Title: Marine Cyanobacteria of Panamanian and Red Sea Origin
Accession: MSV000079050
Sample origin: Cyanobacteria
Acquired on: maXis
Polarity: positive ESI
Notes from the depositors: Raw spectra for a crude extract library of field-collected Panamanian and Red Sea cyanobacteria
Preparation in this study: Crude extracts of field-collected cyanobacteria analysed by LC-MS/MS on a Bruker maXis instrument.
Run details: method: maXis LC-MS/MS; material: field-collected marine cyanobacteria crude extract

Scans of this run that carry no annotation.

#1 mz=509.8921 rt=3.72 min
peak_mz <- c(113.107, 114.092, 115.072, 127.873, 133.094, 209.163, 218.112, 227.176, 228.163, 275.147, 291.142, 309.086, 317.156, 321.254, 322.251, 323.246, 328.140, 339.273, 341.245, 342.241, 358.274, 404.796, 435.335, 497.026, 500.874, 507.266, 507.379, 509.887)
int <- c(10, 18, 6, 6, 6, 17, 6, 8, 7, 7, 6, 6, 8, 6, 10, 8, 10, 7, 12, 8, 7, 6, 8, 6, 14, 8, 7, 100)

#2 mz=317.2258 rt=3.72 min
peak_mz <- c(103.056, 105.070, 121.065, 143.084, 149.057, 151.089, 166.134, 185.115, 188.127, 195.148, 199.088, 200.136, 201.138, 213.156, 218.118, 227.094, 229.130, 247.145, 270.168, 284.109, 285.161, 291.080, 309.163, 315.130, 315.171, 315.208, 315.247, 317.223)
int <- c(5, 21, 6, 7, 6, 6, 7, 7, 7, 12, 6, 6, 6, 7, 7, 5, 10, 10, 7, 7, 5, 7, 6, 10, 11, 12, 8, 100)

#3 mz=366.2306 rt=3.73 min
peak_mz <- c(105.067, 106.073, 114.093, 115.098, 121.062, 136.075, 156.139, 173.977, 181.063, 183.150, 184.153, 185.198, 186.118, 196.073, 204.179, 205.133, 211.128, 219.122, 245.165, 277.302, 281.155, 286.087, 288.139, 297.209, 330.205, 349.194, 363.262, 364.242)
int <- c(6, 7, 16, 7, 6, 8, 57, 6, 6, 100, 13, 8, 6, 8, 8, 10, 8, 6, 7, 8, 8, 7, 8, 6, 9, 6, 8, 10)

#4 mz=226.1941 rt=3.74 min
peak_mz <- c(103.053, 105.070, 121.069, 125.059, 127.006, 133.080, 136.049, 139.055, 145.102, 155.061, 156.077, 160.981, 163.118, 169.086, 180.101, 181.125, 202.030, 207.147, 209.125, 224.133, 226.191)
int <- c(4, 12, 3, 3, 3, 4, 5, 3, 3, 4, 4, 4, 3, 2, 2, 3, 4, 3, 3, 3, 100)

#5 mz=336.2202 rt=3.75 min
peak_mz <- c(103.053, 105.067, 106.072, 137.055, 178.103, 213.144, 215.098, 216.104, 217.087, 230.111, 248.125, 249.153, 258.187, 276.195, 291.097, 307.211, 320.116, 322.076, 333.258, 334.188, 336.216)
int <- c(8, 34, 12, 5, 6, 8, 7, 9, 7, 7, 11, 5, 12, 39, 7, 8, 7, 7, 7, 10, 100)

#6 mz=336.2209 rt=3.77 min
peak_mz <- c(104.107, 105.070, 106.070, 121.064, 144.081, 148.111, 154.124, 171.092, 181.080, 197.094, 215.136, 237.145, 244.059, 245.169, 248.158, 258.183, 262.151, 265.044, 275.130, 276.195, 277.199, 278.209, 295.132, 316.217, 327.657, 334.210, 334.254, 336.216)
int <- c(5, 19, 5, 11, 12, 8, 6, 5, 8, 5, 4, 6, 7, 7, 7, 8, 8, 7, 4, 30, 9, 6, 8, 7, 6, 7, 9, 100)

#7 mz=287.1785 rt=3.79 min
peak_mz <- c(89.882, 105.070, 106.070, 121.069, 130.137, 149.096, 156.100, 158.093, 165.106, 167.150, 169.131, 173.101, 183.114, 188.109, 195.090, 199.084, 216.097, 239.184, 243.139, 245.148, 285.112, 285.234, 287.174)
int <- c(7, 22, 6, 14, 7, 6, 5, 6, 13, 5, 6, 8, 20, 6, 5, 9, 6, 8, 5, 7, 8, 12, 100)

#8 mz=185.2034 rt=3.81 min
peak_mz <- c(97.968, 115.119, 116.968, 126.967, 129.052, 143.086, 156.137, 157.138, 164.066, 185.200)
int <- c(5, 6, 7, 6, 10, 7, 28, 7, 8, 100)

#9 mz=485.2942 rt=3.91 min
peak_mz <- c(105.070, 158.082, 163.110, 183.114, 185.138, 209.129, 227.139, 268.079, 269.224, 278.167, 312.828, 333.214, 409.180, 412.286, 413.265, 430.243, 430.294, 448.318, 465.193, 466.316, 467.320, 470.286, 482.271, 483.189, 483.246, 483.285, 483.316, 485.291)
int <- c(46, 48, 24, 25, 24, 29, 31, 21, 27, 25, 24, 29, 23, 100, 59, 34, 68, 30, 29, 65, 26, 21, 27, 21, 34, 25, 33, 57)

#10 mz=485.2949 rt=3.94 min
peak_mz <- c(143.092, 163.934, 188.102, 189.165, 210.115, 211.148, 253.133, 264.161, 269.067, 277.142, 280.097, 292.165, 295.253, 337.258, 363.139, 399.475, 412.287, 414.272, 430.294, 431.291, 448.308, 450.282, 466.315, 467.314, 468.007, 470.276, 474.241, 483.257)
int <- c(30, 29, 30, 30, 29, 43, 40, 30, 29, 35, 30, 30, 39, 63, 32, 29, 69, 37, 100, 39, 100, 43, 98, 45, 32, 37, 35, 69)

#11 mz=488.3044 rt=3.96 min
peak_mz <- c(114.093, 209.127, 211.096, 217.161, 237.075, 241.200, 253.168, 265.099, 338.256, 339.290, 357.191, 401.047, 412.280, 413.271, 421.191, 430.297, 431.249, 431.301, 432.306, 457.194, 458.739, 467.319, 470.236, 470.285, 485.783, 486.011, 486.273, 486.305)
int <- c(31, 26, 31, 29, 31, 29, 31, 33, 36, 27, 43, 33, 57, 63, 30, 41, 26, 30, 37, 43, 33, 29, 27, 100, 42, 30, 39, 48)

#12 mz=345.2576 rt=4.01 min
peak_mz <- c(105.071, 110.078, 116.069, 121.102, 132.082, 151.122, 174.128, 183.178, 193.052, 198.184, 207.130, 213.142, 216.133, 219.135, 229.128, 230.138, 241.135, 242.211, 244.086, 255.186, 289.139, 298.138, 313.078, 315.238, 327.711, 330.182, 343.187, 343.237)
int <- c(55, 22, 32, 30, 17, 35, 18, 17, 21, 23, 25, 25, 23, 26, 29, 100, 25, 18, 16, 16, 23, 28, 21, 41, 23, 21, 28, 78)
